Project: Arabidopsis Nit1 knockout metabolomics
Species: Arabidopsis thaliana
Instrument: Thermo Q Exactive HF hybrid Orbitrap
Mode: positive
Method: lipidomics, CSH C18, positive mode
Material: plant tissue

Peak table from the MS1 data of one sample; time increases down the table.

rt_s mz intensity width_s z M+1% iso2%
143 794.504 5.1e5 2 1 54 -
144 270.316 2.9e6 3 1 22 -
144 599.410 2.3e6 3 - - -
144 617.421 1.3e6 3 1 43 10
144 297.279 1.1e6 3 1 19 -
144 283.206 9.6e5 3 2 42 -
144 150.353 6.6e5 3 - - -
144 923.618 5.6e5 2 2 129 -
144 150.357 4.5e5 2 - - -
144 188.055 4.3e5 128 - - -
144 163.112 3.8e5 2 - - -
144 547.394 3.6e5 3 1 49 -
144 271.206 3.4e5 4 1 16 -
144 274.200 3.2e5 3 2 36 -
144 194.121 3.2e5 3 - - -
144 633.416 3.2e5 3 1 42 -
144 491.352 3.2e5 3 1 48 -
144 691.395 3.1e5 3 1 55 -
144 772.477 3.0e6 3 1 40 11
144 794.459 8.9e5 3 1 44 14
145 822.490 3.7e6 3 1 48 13
145 801.476 2.0e6 3 1 45 13
145 796.522 4.6e5 4 1 45 -
145 200.123 3.8e5 3 - - -
145 214.099 8.9e5 26 - - -
146 433.311 5.9e5 3 1 39 -
147 415.300 2.1e6 3 1 33 5
147 589.245 9.1e5 3 1 41 -
147 660.424 9.4e5 7 1 32 -
147 353.267 3.6e5 4 1 10 -
147 1063.845 3.4e5 4 - - -
148 163.133 1.5e6 24 - - -
148 214.074 5.0e5 21 - - -
148 214.109 3.5e5 6 - - -
149 301.141 2.9e6 9 1 16 -
149 430.390 1.5e6 3 1 29 -
149 1064.095 4.5e5 17 - - -
149 1064.346 4.2e5 9 - - -
149 284.331 3.4e5 4 - - -
149 680.487 2.6e6 3 1 39 9
149 799.461 1.6e6 3 1 50 -
149 794.506 8.4e5 2 1 44 -
149 702.470 3.4e5 3 1 46 -
150 659.288 7.1e5 3 1 43 -
150 282.279 5.9e5 3 1 17 -
151 682.365 2.4e6 3 1 44 10
151 637.306 1.9e6 3 1 40 8
151 354.337 1.0e6 3 1 28 -
151 724.411 6.9e5 3 1 46 -
151 376.319 3.9e5 3 1 23 -
151 399.395 3.4e5 3 - - -
151 802.425 3.3e5 3 1 45 -
151 780.443 7.0e5 4 1 42 -
152 181.122 9.7e5 3 - - -
152 565.405 1.9e6 3 1 41 11
152 743.435 4.3e5 5 - - -
152 848.506 1.0e6 3 1 49 17
152 817.472 5.6e5 3 1 53 -
153 234.222 3.1e5 3 - - -
153 270.280 4.2e5 3 - - -
153 646.485 4.0e5 5 1 31 -
153 400.379 3.8e5 2 1 21 -
154 415.237 8.4e5 5 - - -
154 483.225 6.7e5 3 - - -
154 676.456 5.5e5 3 1 39 -
154 421.254 8.1e5 5 1 30 -
154 369.241 4.3e5 4 1 32 -
155 313.274 2.8e6 3 1 22 -
155 683.544 1.9e6 3 1 42 11
155 745.515 9.4e5 3 1 51 11
155 591.261 7.6e5 2 1 36 -
155 140.068 5.7e5 2 - - -
155 239.237 5.1e5 3 1 19 -
155 735.486 4.8e5 3 1 48 43
155 706.503 4.3e5 3 1 47 -
155 802.523 3.7e5 4 1 39 -
156 593.277 2.6e6 2 1 39 7
156 660.422 2.1e6 3 1 37 8
156 682.403 5.8e5 4 1 45 -
156 337.293 3.4e5 3 - - -
156 214.106 5.2e5 9 - - -
157 679.419 3.7e6 3 1 39 10
157 674.464 3.0e6 3 1 47 -
157 794.506 6.4e5 4 1 56 -
158 695.393 4.2e5 3 1 35 -
158 799.461 2.8e6 3 1 46 -
158 600.417 2.8e6 15 - - -
158 285.222 5.4e5 4 - - -
158 150.353 4.0e5 3 - - -
158 806.459 3.2e6 3 1 44 14
158 801.475 1.4e6 3 1 44 14
158 828.441 1.1e6 3 1 47 13
158 639.404 6.3e5 5 1 40 -
161 783.467 3.1e6 3 - - -
161 778.512 8.0e5 3 1 47 14
162 480.405 6.0e5 3 1 30 -
162 457.329 3.3e6 3 1 30 4
162 417.337 8.9e5 3 1 30 -
162 435.347 7.1e5 3 1 27 -
162 469.330 3.4e5 3 1 31 -
163 419.277 6.5e5 3 1 18 -
163 414.322 3.7e5 3 1 40 -
163 220.935 3.7e5 8 - - -
163 226.952 3.4e5 21 - - -
163 415.300 3.5e5 3 1 35 -
164 520.283 6.6e5 2 1 27 33
164 790.524 9.6e5 3 1 45 13
165 654.435 6.9e5 2 1 35 -
165 664.456 4.5e5 3 1 47 -
166 623.408 2.7e6 5 1 43 10
166 347.249 3.5e5 3 1 20 -
166 308.295 3.4e5 3 1 14 -
166 181.122 5.9e5 6 1 15 -
167 565.405 1.2e6 5 1 37 -
167 379.282 1.1e6 3 1 21 -
167 646.484 9.1e5 4 1 40 10
167 678.472 1.1e6 5 1 43 10
167 520.369 4.4e5 3 1 39 -
167 615.442 3.8e5 7 1 46 -
168 325.221 5.7e5 27 - - -
169 783.466 6.4e5 3 - - -
169 599.410 3.3e6 3 - - -
169 214.074 4.6e5 14 - - -
170 270.243 2.7e6 3 1 18 -
170 770.459 1.8e6 3 1 41 12
170 244.191 1.1e6 3 - - -
170 792.441 8.7e5 3 1 38 4
170 208.170 7.5e5 2 - - -
170 430.364 6.1e5 3 1 32 -
170 209.154 5.8e5 2 - - -
170 250.178 5.0e5 3 1 12 -
170 193.159 3.9e5 3 - - -
170 211.170 3.5e5 3 - - -
170 814.422 3.5e5 3 1 34 -
170 419.295 3.4e5 3 1 28 -
170 473.432 7.1e5 3 1 27 -
170 227.212 5.9e5 3 1 13 -
171 324.217 2.8e6 31 - - -
171 802.523 3.3e5 3 1 46 -
172 567.421 5.6e5 4 1 44 -
172 146.064 3.9e5 3 - - -
172 799.461 2.7e6 2 1 47 -
172 776.508 2.5e6 2 1 42 23
172 783.466 1.3e6 2 1 44 -
172 565.404 5.9e5 3 1 33 -
172 794.504 4.5e5 7 - - -
172 680.389 3.4e5 4 1 40 -
172 447.270 3.3e5 3 1 27 -
173 374.327 8.8e5 3 1 22 -
173 357.300 7.0e5 3 1 26 -
173 658.406 6.5e5 4 1 39 -
173 150.354 4.5e5 3 - - -
173 467.280 3.4e5 2 1 41 -
173 636.424 2.2e6 4 1 41 11
173 824.548 3.6e5 6 1 44 -
174 367.282 3.3e5 2 - - -
174 141.001 3.5e6 29 1 7 4
174 163.133 1.4e6 10 - - -
174 233.112 5.1e5 4 - - -
174 214.106 4.5e5 4 - - -
174 214.035 3.3e5 4 - - -
175 1066.683 5.8e5 2 1 66 -
175 583.437 1.9e6 2 1 38 -
175 801.478 1.3e6 4 1 45 15
175 1071.640 1.2e6 2 1 69 21
175 745.490 9.3e5 4 1 45 11
175 796.519 7.3e5 4 1 50 16
175 501.356 3.4e5 2 - - -
175 387.280 3.2e5 2 - - -
176 780.527 1.5e6 2 1 45 15
176 760.477 1.1e6 2 - - -
176 757.467 5.3e5 2 1 55 -
176 774.492 4.3e5 2 1 34 -
176 824.505 3.3e5 2 1 50 -
177 471.345 8.8e5 3 1 30 -
177 326.306 6.0e5 2 1 21 -
177 141.001 3.3e6 5 - - -
177 734.462 7.2e5 3 1 38 -
177 449.363 4.0e5 2 - - -
177 518.369 3.2e5 4 - - -
178 850.522 2.4e6 3 1 50 14
178 283.263 1.0e6 2 - - -
178 207.131 3.5e5 2 - - -
178 226.180 3.7e6 3 1 12 -
178 794.535 1.6e6 6 1 57 -
178 181.122 7.7e5 3 - - -
178 150.354 7.5e5 2 - - -
178 208.170 5.0e5 3 - - -
178 150.357 4.8e5 2 - - -
178 544.364 3.5e5 2 - - -
178 150.604 3.2e5 2 - - -
178 491.352 3.2e5 3 - - -
179 778.511 2.9e6 3 1 47 -
179 270.243 2.9e6 2 1 13 -
179 600.416 2.2e6 4 - - -
179 473.432 7.8e5 2 - - -
179 430.364 7.8e5 2 1 27 -
179 581.421 7.7e5 3 1 58 -
179 658.445 7.3e5 2 1 30 -
179 599.433 7.3e5 3 - - -
